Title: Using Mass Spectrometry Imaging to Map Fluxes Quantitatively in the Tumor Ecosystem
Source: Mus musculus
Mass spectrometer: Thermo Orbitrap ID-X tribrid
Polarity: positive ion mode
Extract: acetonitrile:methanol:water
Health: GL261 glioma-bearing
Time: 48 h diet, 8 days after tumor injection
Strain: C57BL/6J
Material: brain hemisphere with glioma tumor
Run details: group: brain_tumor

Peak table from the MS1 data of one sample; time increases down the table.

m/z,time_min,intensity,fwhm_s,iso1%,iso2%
361.146,4.49,4.4e3,10,-,-
222.149,4.49,4.4e3,40,-,-
198.124,4.49,4.1e3,36,-,-
253.129,4.49,3.6e3,11,-,-
676.209,4.49,3.3e3,17,-,-
90.054,4.49,2.6e3,26,-,-
203.103,4.53,2.7e4,11,-,-
104.069,4.53,2.1e4,19,-,-
204.087,4.53,1.7e4,33,-,-
224.113,4.53,1.6e4,11,-,-
254.080,4.53,8.4e3,11,-,-
123.080,4.53,8.0e3,21,-,-
152.057,4.53,7.3e3,8,-,-
123.100,4.53,6.5e3,17,-,-
144.065,4.53,4.8e3,34,-,-
177.087,4.53,4.3e3,11,-,-
160.108,4.53,4.2e3,8,-,-
93.034,4.53,4.0e3,48,-,-
217.107,4.53,3.7e3,34,-,-
155.043,4.53,3.3e3,8,-,-
80.037,4.53,2.9e3,27,-,-
534.860,4.53,2.3e3,13,-,-
136.062,4.56,3.9e4,46,-,-
115.050,4.56,3.5e4,8,-,-
133.061,4.56,1.9e4,11,-,-
120.081,4.56,1.6e4,8,-,-
119.090,4.56,1.6e4,11,-,-
90.091,4.56,1.2e4,15,-,-
90.055,4.56,1.1e4,15,-,-
170.059,4.56,1.1e4,11,-,-
95.060,4.56,9.4e3,10,-,-
132.080,4.56,8.4e3,11,-,-
116.071,4.56,8.3e3,13,-,-
74.096,4.56,7.6e3,25,-,-
218.113,4.56,7.0e3,15,-,-
748.230,4.56,6.8e3,8,-,-
88.076,4.56,5.3e3,10,-,-
220.118,4.56,5.0e3,15,-,-
104.107,4.56,4.9e3,13,-,-
151.096,4.56,4.9e3,19,-,-
224.059,4.56,4.1e3,10,-,-
124.087,4.56,3.0e3,36,-,-
95.085,4.56,2.8e3,13,-,-
139.050,4.59,8.0e3,15,-,-
143.072,4.59,4.8e3,10,-,-
162.112,4.59,4.2e3,17,-,-
474.893,4.59,2.7e3,10,-,-
365.207,4.59,2.5e3,17,-,-
244.129,4.62,5.3e4,13,10,-
245.161,4.62,4.1e4,13,9,-
146.059,4.62,2.7e4,11,-,-
95.024,4.62,2.4e4,8,-,-
188.065,4.62,2.4e4,13,-,-
173.477,4.62,2.2e4,23,-,-
455.181,4.62,2.1e4,15,19,-
820.267,4.62,1.8e4,15,50,-
144.079,4.62,1.5e4,17,-,-
430.157,4.62,1.2e4,13,-,-
188.128,4.62,1.1e4,13,-,-
142.065,4.62,8.2e3,8,-,-
88.076,4.62,7.7e3,8,-,-
416.185,4.62,6.9e3,15,-,-
266.070,4.62,6.2e3,17,-,-
275.160,4.62,6.1e3,13,-,-
99.055,4.62,5.5e3,13,-,-
230.113,4.62,5.5e3,11,-,-
227.079,4.62,4.0e3,11,-,-
159.076,4.62,3.3e3,15,-,-
198.112,4.62,2.7e3,17,-,-
154.123,4.62,2.6e3,40,-,-
203.183,4.62,2.5e3,32,-,-
144.044,4.62,2.4e3,11,-,-
170.060,4.65,4.7e4,11,-,-
132.081,4.65,4.4e4,11,6,19
117.057,4.65,1.6e4,13,-,-
94.040,4.65,1.4e4,13,-,-
113.048,4.65,1.2e4,11,-,-
160.076,4.65,1.0e4,13,-,-
206.094,4.65,8.0e3,11,-,-
473.177,4.65,7.8e3,13,-,-
189.067,4.65,7.7e3,8,-,-
859.262,4.65,6.5e3,10,-,-
283.074,4.65,6.4e3,11,-,-
87.044,4.65,6.4e3,21,-,-
448.182,4.65,6.0e3,10,-,-
125.107,4.65,5.0e3,40,-,-
117.032,4.65,3.5e3,23,-,-
448.025,4.65,3.4e3,11,-,-
135.066,4.65,3.1e3,10,-,-
124.059,4.65,2.8e3,29,-,-
161.092,4.65,2.5e3,33,-,-
230.248,4.65,2.5e3,23,-,-
147.113,4.65,2.2e3,38,-,-
137.065,4.65,2.2e3,11,-,-
159.092,4.68,5.4e4,13,-,-
188.067,4.68,5.0e4,15,14,16
118.064,4.68,2.9e4,6,-,-
95.024,4.68,2.4e4,8,-,-
409.187,4.68,1.6e4,10,-,-
121.086,4.68,1.3e4,29,-,-
115.054,4.68,1.1e4,13,-,-
130.065,4.68,9.5e3,11,-,-
282.049,4.68,5.8e3,13,-,-
129.066,4.68,3.4e3,17,-,-
113.047,4.68,3.3e3,13,-,-
151.086,4.68,2.4e3,33,-,-
105.045,4.72,3.9e4,53,-,-
123.964,4.72,1.4e4,19,-,-
91.054,4.72,1.3e4,19,-,-
148.096,4.72,1.3e4,8,-,-
153.041,4.72,9.6e3,11,-,-
204.134,4.72,9.1e3,10,-,-
310.176,4.72,8.9e3,45,-,-
89.060,4.72,8.8e3,13,-,-
186.076,4.72,8.8e3,11,-,-
188.064,4.72,8.7e3,13,-,-
103.075,4.72,8.5e3,17,-,-
103.955,4.72,8.2e3,11,-,-
74.096,4.72,7.3e3,27,-,-
129.102,4.72,7.0e3,19,-,-
249.061,4.72,5.7e3,11,-,-
168.065,4.72,4.4e3,23,-,-
168.069,4.72,4.2e3,27,-,-
113.107,4.72,3.0e3,33,-,-
158.081,4.72,2.8e3,15,-,-
82.065,4.72,2.7e3,23,-,-
182.081,4.72,2.4e3,21,-,-
114.066,4.75,5.8e4,67,-,-
91.028,4.75,2.4e4,19,-,-
88.112,4.75,2.2e4,74,-,-
152.057,4.75,2.1e4,12,-,-
378.133,4.75,1.4e4,11,-,-
218.102,4.75,1.1e4,12,-,-
116.071,4.75,1.1e4,13,-,-
244.079,4.75,1.0e4,13,-,-
86.060,4.75,1.0e4,42,-,-
106.052,4.75,9.7e3,11,-,-
90.091,4.75,9.7e3,10,-,-
93.045,4.75,7.3e3,25,-,-
123.080,4.75,6.7e3,27,-,-
213.073,4.75,6.0e3,21,-,-
126.055,4.75,5.2e3,25,-,-
547.915,4.75,4.6e3,23,-,-
206.154,4.75,4.5e3,59,-,-
126.066,4.75,4.5e3,29,-,-
147.984,4.75,4.3e3,17,-,-
360.155,4.75,3.9e3,19,-,-
98.060,4.75,3.7e3,55,-,-
172.097,4.75,3.6e3,15,-,-
444.405,4.75,3.6e3,17,-,-
148.060,4.75,3.5e3,21,-,-
130.966,4.75,2.9e3,15,-,-
105.954,4.75,2.9e3,29,-,-
128.082,4.75,2.3e3,23,-,-
104.037,4.78,3.6e4,50,-,-
148.097,4.78,2.8e4,10,-,-
469.938,4.78,9.0e3,13,-,-
457.112,4.78,8.5e3,12,-,-
189.087,4.78,7.5e3,15,-,-
176.971,4.78,6.5e3,27,-,-
199.181,4.78,5.3e3,15,-,-
552.871,4.78,4.3e3,46,-,-
391.961,4.78,4.3e3,11,-,-
142.086,4.78,3.8e3,32,-,-
423.183,4.78,3.8e3,44,-,-
110.071,4.78,3.7e3,33,-,-
234.108,4.78,3.7e3,8,-,-
451.927,4.78,3.7e3,11,-,-
252.144,4.78,3.5e3,54,-,-
164.092,4.78,3.4e3,21,-,-
72.080,4.81,5.7e4,12,-,-
130.085,4.81,5.5e4,8,-,-
166.070,4.81,2.5e4,8,-,-
123.964,4.81,1.4e4,19,-,-
243.109,4.81,7.2e3,13,-,-
666.586,4.81,6.8e3,31,-,-
257.074,4.81,6.7e3,8,-,-
240.084,4.81,4.0e3,8,-,-
488.358,4.81,3.7e3,38,-,-
416.028,4.81,3.6e3,13,-,-
290.269,4.81,3.3e3,27,-,-
169.086,4.81,2.6e3,29,-,-
300.155,4.81,2.5e3,13,-,-
149.060,4.81,2.4e3,13,-,-
81.044,4.84,4.1e4,8,-,-
116.143,4.84,1.9e4,46,-,-
106.053,4.84,9.1e3,29,-,-
145.985,4.84,7.9e3,27,-,-
89.060,4.88,7.3e3,13,-,-
196.097,4.88,5.7e3,8,-,-
99.055,4.88,5.0e3,19,-,-
290.160,4.88,4.9e3,15,-,-
188.054,4.88,4.2e3,10,-,-
90.021,4.88,4.1e3,25,-,-
629.957,4.88,3.3e3,8,-,-
131.090,4.91,4.1e4,12,-,-
160.096,4.91,3.9e4,8,-,-
116.069,4.91,3.7e4,8,-,-
84.080,4.91,3.4e4,10,12,-
203.139,4.91,2.3e4,15,-,-
